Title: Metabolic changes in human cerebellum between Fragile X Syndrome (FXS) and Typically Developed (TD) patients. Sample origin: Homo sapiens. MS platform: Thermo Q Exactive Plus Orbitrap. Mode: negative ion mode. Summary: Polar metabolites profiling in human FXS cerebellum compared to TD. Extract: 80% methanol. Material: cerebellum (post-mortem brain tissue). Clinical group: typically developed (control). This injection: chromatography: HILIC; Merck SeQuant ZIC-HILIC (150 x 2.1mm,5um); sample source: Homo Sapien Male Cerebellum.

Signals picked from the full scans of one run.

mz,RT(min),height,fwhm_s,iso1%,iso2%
92.024,8.11,1.5e5,7,-,-
124.051,8.11,1.5e5,6,-,-
123.055,8.11,1.5e5,9,-,-
187.062,8.11,1.5e5,6,-,-
172.062,8.11,1.3e5,4,-,-
121.040,8.11,1.3e5,14,-,-
162.066,8.11,1.3e5,7,-,-
177.077,8.11,1.2e5,4,-,-
144.056,8.11,1.1e5,4,-,-
173.082,8.11,1.1e5,7,-,-
149.046,8.11,1.0e5,6,-,-
173.046,8.11,9.6e4,6,-,-
110.035,8.11,9.5e4,6,-,-
108.019,8.11,8.6e4,4,-,-
137.035,8.11,8.3e4,9,-,-
225.089,8.11,7.8e4,4,-,-
228.089,8.11,7.5e4,4,-,-
183.067,8.11,6.7e4,4,-,-
95.024,8.11,6.6e4,45,-,-
134.071,8.11,5.9e4,6,-,-
94.029,8.11,5.2e4,22,-,-
241.084,8.11,4.8e4,4,-,-
110.024,8.11,4.8e4,35,-,-
232.083,8.11,4.6e4,11,-,-
255.100,8.11,4.1e4,4,-,-
243.100,8.11,4.1e4,4,-,-
242.104,8.11,4.1e4,4,-,-
237.090,8.11,4.1e4,4,-,-
230.104,8.11,3.9e4,4,-,-
224.094,8.11,3.2e4,6,-,-
187.965,8.11,2.9e4,7,-,-
99.044,8.11,2.8e4,6,-,-
251.105,8.11,2.8e4,3,-,-
540.217,8.11,2.7e4,13,-,-
463.121,8.14,2.9e4,6,-,-
276.132,8.14,2.6e4,4,-,-
357.152,8.14,7.0e4,6,-,-
451.165,8.14,2.9e4,4,-,-
277.059,8.16,1.0e5,6,-,-
314.088,8.16,7.7e4,5,-,-
125.017,8.16,4.0e4,10,-,-
96.976,8.16,3.9e4,53,-,-
487.179,8.16,3.7e4,6,31,-
95.984,8.16,3.3e4,7,-,-
230.039,8.17,6.1e4,6,-,-
402.165,8.17,5.6e4,6,-,-
478.121,8.17,3.6e4,6,-,-
173.008,8.19,2.4e5,33,8,-
208.985,8.19,1.9e5,6,-,-
142.998,8.19,1.7e5,22,-,-
145.066,8.19,8.7e4,16,-,-
231.098,8.19,6.5e4,14,-,-
132.922,8.19,5.8e4,9,-,-
356.150,8.19,5.4e4,6,-,-
253.988,8.19,5.3e4,9,-,-
381.111,8.19,5.3e4,7,11,-
116.920,8.19,4.1e4,6,-,-
355.002,8.19,4.0e4,5,-,-
284.980,8.19,3.9e4,6,-,-
109.076,8.19,3.3e4,9,-,-
336.106,8.19,3.0e4,12,-,-
192.911,8.19,2.9e4,9,-,-
168.102,8.19,2.8e4,7,-,-
126.055,8.19,2.7e4,13,-,-
313.113,8.19,2.4e5,6,12,-
319.079,8.19,2.0e5,12,16,-
356.051,8.19,3.6e4,10,-,-
167.043,8.21,2.3e5,20,-,-
143.915,8.21,1.7e5,49,-,-
346.056,8.21,1.2e5,13,-,-
146.058,8.21,1.2e5,16,-,-
335.096,8.21,1.0e5,17,33,-
101.933,8.21,6.7e4,9,-,-
135.044,8.21,6.1e4,214,-,-
201.997,8.21,6.1e4,7,-,-
183.986,8.21,6.0e4,7,-,-
288.930,8.21,5.8e4,5,-,-
329.087,8.21,5.4e4,6,-,-
493.121,8.21,4.3e4,6,42,46
393.954,8.21,4.2e4,4,-,-
291.132,8.21,4.1e4,6,-,-
301.998,8.21,4.1e4,6,-,-
98.938,8.21,3.4e4,6,-,-
245.987,8.21,3.3e4,5,-,-
288.951,8.21,2.9e4,10,-,-
100.003,8.21,2.8e4,12,-,-
111.044,8.21,2.7e4,13,-,-
337.089,8.21,1.8e5,13,12,-
308.033,8.21,8.8e4,13,-,-
472.066,8.21,7.9e4,9,21,36
347.051,8.21,4.7e4,11,-,-
460.110,8.21,3.3e4,10,-,-
130.086,8.23,1.0e5,126,-,-
218.992,8.23,7.5e4,14,-,-
201.965,8.23,4.5e4,13,-,-
453.007,8.23,4.2e4,13,-,-
262.972,8.23,3.9e4,7,-,-
436.114,8.23,3.5e4,10,-,-
220.987,8.23,3.5e4,12,-,-
229.044,8.23,3.0e4,7,-,-
317.993,8.24,4.7e4,16,-,-
224.932,8.24,4.6e4,14,-,-
124.001,8.26,1.1e5,10,-,-
251.018,8.26,8.1e4,10,-,-
205.922,8.26,8.0e4,16,-,-
270.077,8.26,7.4e4,10,-,-
125.035,8.26,6.3e4,19,-,-
128.054,8.26,4.8e4,13,-,-
439.056,8.26,3.5e4,14,-,-
257.940,8.26,3.5e4,12,-,-
314.019,8.26,3.2e4,12,-,-
272.008,8.26,2.8e4,14,-,-
221.938,8.26,2.7e4,14,-,-
111.055,8.26,2.7e4,13,-,-
365.136,8.26,3.7e4,12,-,-
125.006,8.28,1.6e5,13,-,-
99.008,8.28,8.3e4,39,-,-
451.012,8.28,7.8e4,13,-,-
145.069,8.28,4.4e4,9,-,-
169.123,8.28,4.3e4,48,-,-
133.051,8.28,3.7e4,6,-,-
118.040,8.28,3.2e4,7,-,-
679.987,8.28,2.7e4,9,-,-
470.062,8.29,3.7e4,9,-,-
540.055,8.29,3.4e4,13,-,-
433.975,8.29,3.0e4,14,-,-
79.956,8.31,2.0e5,12,-,-
87.044,8.31,1.9e5,58,-,-
236.005,8.31,1.8e5,24,8,-
143.070,8.31,1.6e5,117,-,-
298.024,8.31,1.3e5,12,-,-
272.956,8.31,1.3e5,12,17,9
167.996,8.31,8.7e4,10,-,-
367.052,8.31,7.7e4,10,21,-
430.954,8.31,7.1e4,12,-,-
113.023,8.31,5.7e4,27,-,-
662.103,8.31,5.5e4,13,-,-
189.004,8.31,5.5e4,10,-,-
371.083,8.31,4.7e4,9,-,-
145.013,8.31,4.6e4,43,-,-
578.950,8.31,4.1e4,10,-,-
365.036,8.31,3.9e4,8,-,-
183.967,8.31,3.6e4,22,-,-
554.972,8.31,3.4e4,10,19,62
341.073,8.31,3.3e4,12,-,-
358.047,8.31,3.2e4,10,-,-
288.975,8.31,3.1e4,12,-,-
478.937,8.31,2.7e4,6,-,-
558.990,8.31,2.7e4,12,-,-
286.978,8.31,1.7e5,15,-,-
499.052,8.31,1.5e5,9,13,17
359.043,8.31,1.1e5,6,21,-
521.034,8.31,9.3e4,9,14,17
646.049,8.31,3.7e4,9,-,-
325.997,8.31,3.7e4,16,-,-
101.060,8.33,1.7e5,102,-,-
190.035,8.33,1.3e5,14,-,-
238.020,8.33,1.3e5,14,-,-
429.957,8.33,1.2e5,10,-,-
111.008,8.33,9.1e4,35,-,-
125.003,8.33,7.2e4,12,-,-
322.022,8.33,7.0e4,10,-,-
112.987,8.33,5.9e4,13,-,-
624.067,8.33,5.9e4,8,15,27
149.986,8.33,5.5e4,12,-,-
97.028,8.33,4.9e4,23,-,-
145.086,8.33,4.4e4,77,-,-
253.002,8.33,4.2e4,12,-,-
102.018,8.33,4.1e4,13,-,-
343.082,8.33,4.0e4,12,-,-
537.008,8.33,4.0e4,9,-,-
137.060,8.33,3.8e4,23,-,-
127.039,8.33,3.8e4,17,-,-
592.928,8.33,3.2e4,12,21,-
293.052,8.33,2.9e4,9,-,-
82.960,8.33,2.9e4,6,-,-
241.917,8.33,2.8e4,19,-,-
501.217,8.33,2.6e4,9,25,-
273.000,8.33,5.7e4,15,-,-
543.017,8.33,3.7e4,12,-,-
76.969,8.35,9.8e4,314,-,-
431.952,8.35,6.4e4,11,-,-
576.954,8.35,6.0e4,12,26,-
255.019,8.35,4.6e4,17,-,-
308.956,8.35,3.6e4,19,-,-
122.032,8.35,3.3e4,15,-,-
119.975,8.35,3.3e4,10,-,-
135.944,8.35,3.3e4,23,-,-
275.041,8.35,3.2e4,11,-,-
220.178,8.35,3.1e4,8,-,-
172.142,8.35,3.0e4,32,-,-
418.001,8.36,6.1e4,13,-,-
290.945,8.38,2.3e5,17,10,-
113.034,8.38,1.1e5,19,-,-
335.943,8.38,4.6e4,17,-,-
206.971,8.38,3.5e4,13,-,-
253.031,8.38,3.2e4,22,-,-
206.163,8.38,3.2e4,23,-,-
370.930,8.38,2.8e4,16,-,-
115.039,8.40,2.1e5,77,-,-
